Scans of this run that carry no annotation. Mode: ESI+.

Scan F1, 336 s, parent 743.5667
mz:
146.9816, 184.0719, 538.5200, 560.4973, 684.4907, 711.5298, 743.5632
Rel. Int.:
1, 2, 1, 17, 24, 1, 100

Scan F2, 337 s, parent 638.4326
mz:
88.0759, 88.1130, 223.0513, 271.2205, 279.1149, 327.0766, 335.1765, 439.2004, 495.2704, 509.1855, 551.3269, 565.2465, 621.3080, 638.4318
Rel. Int.:
6, 34, 4, 3, 3, 3, 7, 4, 4, 25, 3, 16, 70, 100

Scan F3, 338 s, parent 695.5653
mz:
86.0969, 124.9973, 184.0734, 185.0756, 482.4879, 488.4840, 506.4901, 512.4998, 580.5376, 610.3160, 636.4927, 693.3131, 695.5652
Rel. Int.:
1, 1, 12, 1, 2, 1, 2, 18, 2, 3, 28, 1, 100

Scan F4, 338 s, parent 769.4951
mz:
184.0714, 219.1731, 264.0497, 528.4733, 586.5153, 643.4697, 649.3517, 652.4672, 710.5069, 711.5365, 769.4993
Rel. Int.:
9, 2, 2, 13, 17, 2, 2, 45, 9, 88, 100

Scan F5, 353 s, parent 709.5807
mz:
86.0962, 124.9998, 184.0737, 185.0761, 264.2695, 280.2623, 496.5063, 502.4981, 520.5070, 526.5158, 650.5085, 709.5819
Rel. Int.:
1, 1, 13, 1, 1, 1, 1, 2, 3, 18, 34, 100

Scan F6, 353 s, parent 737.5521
mz:
146.9814, 184.0721, 502.4972, 520.5094, 542.4899, 554.4904, 666.4805, 678.4843, 725.5615, 737.5563
Rel. Int.:
4, 5, 3, 4, 90, 13, 51, 23, 10, 100

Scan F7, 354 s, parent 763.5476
mz:
184.0725, 473.7905, 503.2953, 542.4910, 666.4816, 682.4513, 703.9978, 705.5834, 725.5540, 726.5627, 733.5355, 734.0405, 742.4699, 763.5463
Rel. Int.:
10, 4, 5, 9, 16, 5, 6, 4, 42, 11, 21, 14, 4, 100

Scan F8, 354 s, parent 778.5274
mz:
146.9810, 184.0729, 573.4858, 595.4677, 719.4604, 726.5593, 778.5337
Rel. Int.:
2, 1, 3, 11, 12, 1, 100

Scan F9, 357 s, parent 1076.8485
mz:
542.4860, 666.4775, 667.4830, 725.5510, 726.5551, 1073.8267, 1074.3284
Rel. Int.:
2, 15, 3, 100, 18, 3, 3

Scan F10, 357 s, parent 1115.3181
mz:
542.4866, 543.4946, 666.4791, 667.4846, 725.5524, 726.5532, 727.5585, 802.5281, 803.5375, 1056.2866, 1085.3164, 1085.8167, 1115.3287
Rel. Int.:
6, 2, 14, 8, 100, 44, 4, 9, 4, 4, 8, 5, 98

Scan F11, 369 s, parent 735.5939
mz:
184.0723, 350.2455, 385.2714, 386.2774, 520.5090, 522.5222, 528.5093, 546.5211, 552.5304, 676.5228, 706.0167, 733.2159, 735.5956
Rel. Int.:
2, 1, 1, 2, 1, 1, 1, 1, 11, 19, 1, 1, 100

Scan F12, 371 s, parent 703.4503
mz:
184.0725, 685.5626, 703.4507
Rel. Int.:
100, 3, 17

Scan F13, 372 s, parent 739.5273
mz:
146.9806, 556.5034, 680.4954, 737.1902
Rel. Int.:
2, 62, 100, 2

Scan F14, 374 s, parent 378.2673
mz:
83.0865, 86.0961, 100.1119, 118.9207, 162.9464, 180.9570, 184.0725, 222.0205, 256.9637, 257.9678, 264.2671, 284.9723, 369.2649, 378.2701
Rel. Int.:
11, 3, 94, 3, 29, 6, 5, 3, 12, 13, 11, 3, 23, 100

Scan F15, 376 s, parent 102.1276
mz:
58.0673, 60.0470, 60.0830, 61.0707, 74.0974, 102.1289
Rel. Int.:
7, 59, 33, 2, 3, 100

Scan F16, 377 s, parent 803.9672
mz:
86.0973, 146.9817, 184.0726, 198.0862, 313.2704, 599.5001, 621.4830, 732.6059, 745.4738, 801.9507
Rel. Int.:
7, 5, 3, 3, 2, 7, 90, 5, 100, 3

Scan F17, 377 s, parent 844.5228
mz:
162.9558, 198.0858, 518.3201, 645.4807, 661.4650, 661.5005, 769.4721, 773.5898, 782.9299, 785.4453, 786.5988, 792.5453, 828.5391, 844.5226
Rel. Int.:
1, 2, 4, 8, 1, 1, 4, 3, 1, 22, 1, 1, 4, 100

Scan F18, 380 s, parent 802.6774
mz:
86.0970, 184.0725, 198.0882, 478.3281, 579.5275, 619.4764, 674.4214, 731.6044, 743.4557, 743.4882, 772.5512, 782.5628, 784.5756, 802.6748
Rel. Int.:
8, 18, 4, 2, 2, 3, 2, 4, 2, 3, 1, 2, 3, 100

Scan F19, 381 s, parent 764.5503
mz:
184.0720, 575.5002, 579.5317, 581.5084, 623.5008, 705.4968, 764.5549
Rel. Int.:
20, 1, 49, 1, 7, 1, 100

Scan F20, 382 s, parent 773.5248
mz:
184.0721, 185.0752, 186.0791, 195.0014, 198.0882, 199.0897, 503.2775, 579.5299, 601.5112, 758.5683, 764.5753, 765.5729, 766.5679, 773.5254
Rel. Int.:
4, 1, 1, 12, 3, 1, 1, 11, 2, 1, 1, 1, 1, 100

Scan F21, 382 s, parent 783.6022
mz:
86.0970, 124.9993, 184.0724, 185.0751, 781.0472
Rel. Int.:
2, 6, 100, 39, 9

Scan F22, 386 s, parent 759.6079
mz:
86.0979, 124.9999, 184.0726, 185.0748, 497.3411, 757.1268
Rel. Int.:
3, 8, 100, 45, 3, 11

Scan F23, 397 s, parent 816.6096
mz:
86.0972, 184.0722, 198.0876, 506.3583, 550.3303, 745.6178, 757.4975, 758.5667
Rel. Int.:
14, 100, 8, 3, 3, 11, 6, 23

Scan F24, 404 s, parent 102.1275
mz:
57.0742, 58.0670, 60.0466, 60.0830, 74.0983, 84.0845, 102.1289
Rel. Int.:
2, 8, 58, 37, 3, 1, 100

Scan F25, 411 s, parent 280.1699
mz:
121.0280, 122.0316, 149.0228, 150.0265, 205.0862, 206.0881
Rel. Int.:
6, 4, 100, 89, 3, 11

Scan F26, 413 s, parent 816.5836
mz:
184.0725, 463.3289, 464.3322, 478.3264, 504.3400, 506.3572, 550.3286, 577.5189, 611.5433, 633.5219, 674.4348, 688.4448, 757.5112, 816.5819
Rel. Int.:
5, 1, 1, 2, 2, 2, 2, 1, 1, 5, 1, 1, 16, 100

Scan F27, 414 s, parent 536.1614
mz:
147.0650, 149.0452, 221.0833, 223.0624, 265.0184, 281.0505, 299.0612, 326.9660, 341.0165, 344.9749, 415.0357, 503.1068, 519.1384, 536.1647
Rel. Int.:
12, 4, 7, 3, 3, 86, 17, 12, 10, 3, 25, 36, 24, 100

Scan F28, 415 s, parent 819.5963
mz:
184.0723, 185.0754, 552.3410, 599.4973, 673.5128, 723.4886, 760.5815, 761.5840, 782.5621, 783.5677, 797.5033, 798.5112, 816.9709, 819.6057
Rel. Int.:
19, 2, 1, 1, 1, 1, 2, 13, 6, 2, 2, 1, 1, 100

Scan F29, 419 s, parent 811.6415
mz:
86.0976, 124.9998, 184.0728, 185.0754, 525.3734, 808.9869
Rel. Int.:
2, 6, 100, 39, 2, 10

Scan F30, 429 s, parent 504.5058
mz:
56.0538, 151.0958, 252.2670, 319.2809, 487.4685, 504.5107
Rel. Int.:
2, 11, 83, 2, 2, 100

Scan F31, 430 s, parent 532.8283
mz:
252.2644, 264.2675, 282.2747, 289.0978, 514.5014
Rel. Int.:
19, 100, 6, 10, 13

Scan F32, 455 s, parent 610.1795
mz:
147.0636, 221.0833, 266.9984, 281.0494, 311.2551, 313.2718, 337.2719, 339.2886, 355.0688, 400.9822, 415.0362, 575.5005, 593.5109, 610.1807
Rel. Int.:
3, 9, 9, 9, 5, 23, 17, 6, 52, 5, 3, 54, 4, 100

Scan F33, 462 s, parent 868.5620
mz:
146.9810, 184.0721, 605.5463, 627.5282, 751.5216, 807.9877, 808.5788, 809.5477, 810.5952, 811.6026, 812.6045, 868.5522
Rel. Int.:
1, 2, 1, 5, 10, 1, 2, 1, 45, 1, 4, 100

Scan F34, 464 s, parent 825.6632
mz:
146.9804, 184.0723, 185.0743, 620.5656, 640.5903, 641.5447, 642.5494, 642.5978, 765.5430, 766.4944, 766.5403, 767.5021, 807.6683, 825.6730
Rel. Int.:
2, 27, 1, 2, 1, 1, 9, 1, 2, 1, 15, 1, 2, 100

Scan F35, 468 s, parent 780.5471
mz:
146.9824, 184.0726, 392.2913, 575.4984, 575.5437, 597.4839, 703.5758, 721.4762, 721.5741, 745.6273, 780.5497
Rel. Int.:
2, 6, 1, 2, 1, 8, 1, 13, 2, 1, 100

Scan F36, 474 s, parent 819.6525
mz:
184.0721, 586.5916, 604.6010, 606.6147, 612.6072, 626.5820, 630.6158, 636.6243, 750.5767, 760.5293, 760.6161, 790.1102, 790.6122, 817.0611
Rel. Int.:
100, 5, 5, 4, 5, 18, 5, 25, 13, 8, 67, 8, 6, 4

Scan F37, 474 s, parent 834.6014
mz:
184.0718, 636.6262, 650.5150, 651.5244, 651.5853, 775.5209, 775.5710, 776.5808, 834.5941
Rel. Int.:
11, 1, 1, 4, 3, 4, 5, 1, 100

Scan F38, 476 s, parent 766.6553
mz:
184.0729, 250.2513, 252.2663, 264.2675, 282.2812, 561.5242, 581.5428, 583.4796, 586.5877, 588.6086, 604.5988, 707.4937, 764.1890, 766.6509
Rel. Int.:
7, 3, 2, 16, 1, 1, 2, 2, 4, 2, 2, 11, 1, 100

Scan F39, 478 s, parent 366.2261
mz:
88.0760, 88.1127, 279.0908, 366.2269
Rel. Int.:
49, 100, 5, 13

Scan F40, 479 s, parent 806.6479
mz:
146.9804, 184.0722, 586.5880, 604.6060, 623.4957, 623.6137, 664.9726, 746.5245, 747.4926, 747.6042, 777.1032, 777.5974, 793.6635, 806.6428
Rel. Int.:
1, 9, 2, 1, 7, 1, 1, 1, 9, 2, 2, 2, 1, 100

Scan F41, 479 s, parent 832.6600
mz:
146.9806, 184.0721, 612.6064, 627.5322, 630.6122, 649.5129, 729.5342, 773.5051, 774.6328, 792.5701, 803.1229, 803.6234, 829.9560, 832.6588
Rel. Int.:
1, 2, 1, 2, 2, 18, 1, 22, 1, 1, 2, 1, 1, 100

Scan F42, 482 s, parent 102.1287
mz:
57.0720, 58.0670, 60.0463, 60.0830, 61.0656, 72.0820, 74.0973, 102.1282
Rel. Int.:
2, 13, 49, 36, 1, 2, 8, 100

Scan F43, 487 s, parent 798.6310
mz:
184.0722, 264.2668, 600.6049, 615.5330, 618.6157, 636.6165, 739.4610, 739.5327, 739.5563, 742.5180, 780.6637, 790.6285, 796.0416, 798.6218
Rel. Int.:
13, 6, 4, 5, 12, 1, 3, 6, 1, 1, 21, 1, 1, 100

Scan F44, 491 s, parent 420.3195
mz:
136.9313, 149.0219, 162.9459, 180.9562, 184.0714, 222.0210, 264.2666, 313.0033, 325.0386, 338.9648, 403.1373, 411.3142, 411.8162, 420.3172
Rel. Int.:
3, 3, 17, 4, 4, 4, 12, 4, 8, 3, 3, 24, 8, 100

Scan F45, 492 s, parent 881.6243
mz:
640.5959, 764.5886, 823.6616, 881.6207
Rel. Int.:
7, 18, 60, 100

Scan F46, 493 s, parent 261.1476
mz:
54.9888, 56.9696, 98.9754, 99.9793, 140.0005, 141.0043, 159.0312, 160.0343, 178.0508, 200.0545, 201.0308, 201.0638, 201.0939, 220.0920
Rel. Int.:
6, 3, 100, 36, 27, 31, 37, 33, 7, 3, 5, 10, 6, 5

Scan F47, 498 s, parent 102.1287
mz:
57.0723, 58.0671, 60.0467, 60.0830, 72.0823, 74.0977, 102.1281
Rel. Int.:
1, 13, 48, 38, 2, 7, 100

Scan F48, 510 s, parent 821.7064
mz:
184.0719, 614.6190, 632.6299, 638.5803, 638.6396, 762.5758, 762.6340, 821.7039
Rel. Int.:
3, 1, 1, 2, 9, 4, 19, 100

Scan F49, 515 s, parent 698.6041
mz:
161.1310, 221.0831, 282.2772, 295.1021, 295.2255, 296.2942, 369.3502, 596.4454, 644.6296, 662.6411, 663.5689, 680.6054, 680.6522, 698.6060
Rel. Int.:
2, 3, 4, 2, 4, 3, 57, 2, 2, 10, 7, 4, 48, 100

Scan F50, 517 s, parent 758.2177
mz:
147.0645, 184.0720, 207.0299, 221.0829, 281.0504, 299.0601, 326.9636, 341.0165, 355.0683, 359.0261, 415.0356, 429.0863, 503.1054, 758.2195
Rel. Int.:
1, 18, 1, 3, 15, 3, 1, 6, 6, 1, 6, 9, 13, 100

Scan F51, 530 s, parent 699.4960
mz:
253.2537, 331.1888, 370.3516, 579.5287, 601.5140, 663.5135, 681.6198, 683.5220, 699.4997
Rel. Int.:
1, 1, 1, 9, 12, 1, 1, 1, 100

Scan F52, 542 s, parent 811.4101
mz:
184.0717, 185.0757, 606.5494, 628.5320, 693.3411, 709.3768, 752.5256, 753.3523, 793.6707, 793.7424, 811.4031
Rel. Int.:
18, 2, 1, 4, 2, 35, 4, 1, 1, 2, 100

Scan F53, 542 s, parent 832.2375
mz:
184.0727, 221.0830, 281.0498, 299.0607, 341.0181, 355.0689, 400.9842, 415.0351, 429.0885, 503.1066, 577.1207, 649.5134, 773.5090, 832.2379
Rel. Int.:
4, 5, 7, 2, 3, 25, 1, 2, 5, 4, 2, 5, 5, 100

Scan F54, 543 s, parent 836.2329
mz:
184.0722, 355.0671, 356.0705, 357.0689, 358.0651, 431.0837, 653.6016, 776.6077, 777.5271, 777.5893, 836.2369
Rel. Int.:
100, 6, 4, 8, 4, 5, 11, 3, 3, 20, 96

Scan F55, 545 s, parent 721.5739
mz:
59.0623, 397.2726, 451.2159, 580.5338, 721.5751
Rel. Int.:
2, 10, 1, 1, 100

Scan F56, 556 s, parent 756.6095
mz:
184.0720, 337.2393, 355.2499, 360.3488, 397.2916, 416.3080, 636.5322, 696.5828, 756.6039
Rel. Int.:
1, 20, 8, 1, 3, 2, 1, 39, 100

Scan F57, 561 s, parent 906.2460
mz:
221.0824, 281.0503, 295.1035, 341.0166, 355.0689, 359.0255, 415.0333, 429.0871, 503.1040, 578.5179, 624.5028, 650.5159, 889.2271, 906.2559
Rel. Int.:
4, 4, 1, 4, 15, 1, 1, 21, 1, 1, 2, 1, 1, 100

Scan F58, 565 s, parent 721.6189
mz:
59.0623, 88.1113, 184.0728, 397.2739, 451.2176, 469.1956, 580.5370, 595.3334, 702.5936, 702.6694, 719.2861, 721.6220
Rel. Int.:
9, 1, 1, 3, 2, 1, 5, 3, 1, 1, 1, 100

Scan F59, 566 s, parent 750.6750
mz:
88.0773, 88.1123, 295.2239, 369.3512, 451.3715, 494.4996, 508.5104, 522.5213, 540.5334, 663.4542, 715.5916, 732.7206, 748.2557, 750.6743
Rel. Int.:
2, 18, 1, 2, 1, 1, 1, 2, 1, 1, 1, 4, 1, 100

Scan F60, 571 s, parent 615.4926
mz:
137.1328, 161.1279, 261.2235, 265.2696, 277.2167, 279.2291, 301.2537, 405.9002, 555.9788, 597.6016, 597.6171, 598.4592, 613.5370, 615.4930
Rel. Int.:
1, 1, 1, 1, 5, 2, 1, 1, 1, 1, 1, 1, 2, 100

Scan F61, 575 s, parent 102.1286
mz:
57.0721, 58.0672, 60.0463, 60.0830, 72.0816, 74.0975, 102.1277
Rel. Int.:
2, 21, 36, 46, 3, 12, 100

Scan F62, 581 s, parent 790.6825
mz:
184.0715, 339.2884, 491.4075, 493.4204, 508.5066, 517.4235, 519.4363, 545.4549, 547.4688, 549.4841, 561.4855, 575.5009, 772.7510, 790.6891
Rel. Int.:
13, 4, 6, 6, 9, 5, 11, 4, 37, 5, 4, 13, 9, 100

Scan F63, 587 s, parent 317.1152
mz:
98.9768, 121.0292, 149.0216, 172.9368, 256.9634, 256.9979, 274.9743
Rel. Int.:
10, 22, 86, 2, 100, 11, 14

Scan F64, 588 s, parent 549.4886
mz:
69.0718, 97.1009, 149.0216, 264.2681, 317.1060, 377.1230, 489.2531, 498.8963, 499.5254, 507.2619, 549.4846
Rel. Int.:
2, 1, 6, 2, 2, 1, 8, 2, 3, 8, 100

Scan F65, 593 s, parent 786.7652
mz:
184.0718, 264.2661, 502.4984, 530.5245, 744.6213, 786.7670
Rel. Int.:
55, 13, 9, 4, 2, 100

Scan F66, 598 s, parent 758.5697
mz:
184.0719, 758.5646
Rel. Int.:
26, 100

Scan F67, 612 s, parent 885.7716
mz:
563.5012, 564.5042, 580.8265, 581.8329, 582.8369, 585.4848, 586.4884, 590.5194, 598.4888, 600.5043, 613.8897, 626.5209, 868.7436, 885.7693
Rel. Int.:
5, 8, 3, 31, 3, 2, 3, 3, 2, 3, 15, 3, 7, 100

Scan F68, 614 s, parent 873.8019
mz:
261.2198, 573.4853, 574.4892, 575.5013, 576.5048, 577.5158, 578.5200, 599.5007, 600.5049, 601.5162, 602.5194, 604.5358, 838.7335, 856.7448
Rel. Int.:
4, 19, 36, 59, 100, 17, 28, 24, 86, 7, 17, 5, 7, 52

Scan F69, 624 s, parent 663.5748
mz:
109.1059, 161.1336, 295.2237, 369.3492, 370.3529, 383.1443, 439.1985, 495.2650, 526.8961, 551.3231, 603.9883, 607.3884, 646.6588, 663.5648
Rel. Int.:
1, 1, 13, 9, 3, 1, 9, 22, 6, 23, 1, 22, 2, 100

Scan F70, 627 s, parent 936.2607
mz:
263.2324, 265.2538, 591.5291, 599.5040, 601.5151, 603.5305, 605.5467, 627.5374, 637.5126, 652.5950, 883.7717, 918.8625, 919.7708, 936.2577
Rel. Int.:
1, 1, 3, 3, 17, 13, 2, 1, 1, 1, 1, 2, 1, 100

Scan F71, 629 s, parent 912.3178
mz:
565.5153, 591.5320, 603.5316, 607.8520, 608.8582, 609.8641, 610.8715, 611.8756, 612.8816, 613.5174, 625.5156, 895.7699, 905.7538, 912.3123
Rel. Int.:
4, 32, 6, 21, 24, 23, 17, 11, 7, 7, 12, 11, 18, 100

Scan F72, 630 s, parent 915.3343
mz:
594.5518, 609.8634, 610.8704, 611.8762, 612.8828, 613.8880, 614.8916, 915.3303
Rel. Int.:
1, 4, 33, 37, 22, 7, 1, 100

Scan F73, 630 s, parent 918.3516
mz:
612.8829, 613.8896, 614.8932, 918.3481
Rel. Int.:
9, 88, 10, 100

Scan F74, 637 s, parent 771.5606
mz:
135.1178, 147.1155, 161.1303, 175.1460, 184.0734, 259.2406, 343.1936, 369.3514, 403.2142, 753.7744, 771.5585
Rel. Int.:
2, 2, 2, 1, 3, 1, 62, 20, 2, 3, 100

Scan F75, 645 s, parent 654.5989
mz:
135.1151, 147.1153, 161.1337, 175.1483, 243.2099, 286.2545, 287.2727, 369.3505, 652.4942, 654.5969
Rel. Int.:
4, 2, 3, 2, 2, 15, 4, 100, 2, 98

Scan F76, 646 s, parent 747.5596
mz:
147.1149, 149.1315, 161.1315, 175.1476, 184.0726, 203.1779, 243.2114, 257.2250, 287.2709, 319.1930, 337.2036, 369.3500, 379.2144, 747.5574
Rel. Int.:
2, 1, 2, 1, 2, 1, 1, 1, 1, 22, 5, 29, 10, 100

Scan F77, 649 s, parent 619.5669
mz:
83.0855, 250.2525, 251.2560, 264.2678, 265.2709, 282.2765, 283.2808, 285.2793, 525.8927, 542.9201, 589.6053, 601.6111, 617.5775, 619.5628
Rel. Int.:
1, 1, 1, 5, 5, 1, 1, 1, 2, 1, 1, 2, 1, 100

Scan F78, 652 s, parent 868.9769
mz:
253.2517, 579.5320, 580.5349, 581.5377
Rel. Int.:
2, 38, 94, 100

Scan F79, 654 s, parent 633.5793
mz:
123.1165, 252.2690, 253.2701, 264.2667, 265.0025, 265.2700, 278.2843, 282.2764, 283.2830, 369.3960, 603.6243, 615.6191, 631.5413, 633.5784
Rel. Int.:
1, 1, 1, 14, 1, 13, 1, 2, 2, 1, 1, 4, 1, 100

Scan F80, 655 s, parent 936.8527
mz:
88.0771, 88.1132, 591.5614, 651.5245, 653.5552, 919.9220, 933.7700, 933.8422
Rel. Int.:
44, 100, 5, 4, 4, 5, 8, 8

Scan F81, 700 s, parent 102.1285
mz:
57.0717, 58.0672, 60.0465, 60.0834, 72.0820, 74.0976, 102.1280
Rel. Int.:
2, 30, 34, 49, 4, 16, 100

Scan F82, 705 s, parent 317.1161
mz:
80.9503, 98.9745, 177.0141, 196.9427, 214.9524, 256.8859, 256.9628, 258.9994, 259.1240, 274.9746, 298.8914, 299.1607, 299.1861, 317.1133
Rel. Int.:
2, 5, 2, 2, 3, 4, 45, 4, 2, 13, 4, 4, 3, 100

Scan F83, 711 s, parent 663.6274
mz:
239.2353, 383.1365, 439.1990, 495.2644, 525.8920, 526.8939, 543.9221, 544.9068, 551.3259, 561.9318, 603.9544, 603.9798, 607.3879, 663.6255
Rel. Int.:
1, 2, 6, 21, 1, 5, 3, 2, 18, 1, 1, 1, 16, 100

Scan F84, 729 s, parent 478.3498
mz:
88.0761, 88.1122, 478.3504
Rel. Int.:
15, 100, 19

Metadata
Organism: Ovis aries
Study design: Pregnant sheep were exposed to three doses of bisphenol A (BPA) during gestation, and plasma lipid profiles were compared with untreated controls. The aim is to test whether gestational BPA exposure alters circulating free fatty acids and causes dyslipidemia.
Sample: treatment: gestational BPA; material: plasma; dose: medium
Project: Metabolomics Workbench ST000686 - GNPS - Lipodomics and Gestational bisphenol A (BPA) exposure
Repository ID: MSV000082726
